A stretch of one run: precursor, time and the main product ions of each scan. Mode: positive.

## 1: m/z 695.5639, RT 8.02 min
100.1132 15
101.1159 2
580.5364 100
635.4844 3
678.5153 2

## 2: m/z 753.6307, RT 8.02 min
295.1932 3
321.2097 14
377.2358 4
633.4764 34
693.4926 100
694.5066 7

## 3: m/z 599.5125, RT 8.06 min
59.0646 25
121.1019 1
133.0807 3
217.0220 1
231.1004 3
236.2327 1
237.2326 2
313.2679 6
314.2876 14
325.2747 1
326.2739 3
326.2950 2
340.3030 3
510.4081 1
564.5132 13
581.5485 3
581.5763 2
582.5086 3
582.5444 4
599.5136 100

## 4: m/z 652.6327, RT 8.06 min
59.0634 11
236.2413 1
264.2607 1
284.2679 1
337.2704 4
337.2906 2
353.2822 1
355.2860 5
355.3191 5
379.2861 1
381.3007 1
409.3630 1
435.3308 1
435.3593 1
452.4174 1
463.3784 3
465.4008 1
491.4032 4
519.4335 2
547.4919 1
553.5551 1
553.5800 1
576.5677 2
594.5792 2
616.5905 2
616.6220 1
617.5417 7
634.5053 2
634.6061 3
634.6524 1
635.3868 1
635.4125 2
635.4943 1
635.5246 1
652.6252 100

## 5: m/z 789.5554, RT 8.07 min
116.9682 5
184.0736 16
195.0368 100

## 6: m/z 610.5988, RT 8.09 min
59.0631 9
59.0694 2
236.2471 5
263.2399 5
281.0448 4
295.2175 5
311.2502 20
313.2839 32
337.2741 29
339.2757 10
339.3005 14
355.0731 12
369.3547 12
370.3695 8
371.3601 12
416.2005 9
575.4913 100
575.5605 3
592.5696 8
593.4803 4
593.4993 5
610.6019 89

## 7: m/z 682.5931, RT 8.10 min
59.0624 12
88.0781 65
100.1138 5
195.0336 5
247.2366 5
265.2672 6
339.2934 71
339.3303 6
369.3660 6
383.3008 10
383.3096 5
446.3807 6
487.4237 12
488.4221 19
497.2546 7
552.3286 6
552.3491 13
553.3322 14
577.5667 5
595.5940 6
603.5269 73
603.5761 13
608.3869 13
608.4192 5
609.3821 9
609.4031 11
609.4264 13
623.5860 5
646.5924 9
646.6194 15
647.5255 10
647.5515 5
664.6075 5
664.6384 15
665.4563 100
665.4910 16

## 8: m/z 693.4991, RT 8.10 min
59.0643 5
236.2384 12
264.2712 3
295.1939 9
321.2112 76
351.2412 3
377.2392 16
498.4323 3
499.4423 4
499.4558 4
558.5729 3
576.5695 38
577.4404 3
591.4626 6
594.5790 21
633.4749 100
633.5227 8
676.3571 3
691.3339 14

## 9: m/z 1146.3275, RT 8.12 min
266.9945 1
281.0540 3
297.0770 1
341.0186 3
355.0698 10
355.0958 1
371.1016 12
415.0315 1
429.0851 7
429.1112 2
445.1180 10
503.0994 4
507.5163 1
519.1368 1
550.6093 1
550.6477 1
551.6158 1
551.6263 1
577.1135 2
643.5283 1
644.5347 1
651.1191 1
823.6746 2
836.1027 1
836.6415 1
1086.6045 1
1086.6384 1
1095.2164 1
1111.3008 10
1111.3597 2
1146.3223 100

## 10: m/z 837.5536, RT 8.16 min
217.0181 25
643.5266 100
654.6104 4
778.6059 9
837.5497 31

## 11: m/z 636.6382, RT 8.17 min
59.0630 24
100.1118 2
123.1143 1
264.2648 3
264.2801 2
265.2733 1
282.2773 1
337.2736 11
339.2911 18
339.8930 1
354.3776 1
428.4071 1
429.3702 2
430.3799 7
442.2909 1
472.9547 1
488.4177 2
489.4269 2
503.4119 1
504.4170 2
547.4821 1
560.5770 1
578.5906 4
588.5928 1
601.3643 2
601.5190 25
618.5822 1
618.6142 7
618.6421 2
619.3518 1
619.4969 2
619.5330 5
619.5579 2
634.5887 3
636.6413 100

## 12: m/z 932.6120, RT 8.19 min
147.0062 3
195.0345 10
199.0737 12
203.1404 4
219.1747 100
219.1954 3
253.0867 4
255.1430 66
311.1920 17
311.2034 34
658.3797 14
764.4262 43
764.4636 8
820.4373 4
820.4789 44
820.5088 6
845.4417 25
850.6819 8
850.7025 4
850.7354 8
872.5840 21
872.6285 19
874.6429 8
874.6730 46
874.7004 19
876.5450 58
876.5833 6
932.5986 61

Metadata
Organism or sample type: Homo sapiens
Clinical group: treatment-resistant depression
Method: QTOF positive mode
Treatment: electroconvulsive therapy
Material: blood plasma
Time: about 3 weeks, before tenth ECT
Study: Metabolomics Workbench ST000775 - GNPS - Michigan Biomarkers for Refractory Depression (Bluebird) metabolomics pilot study
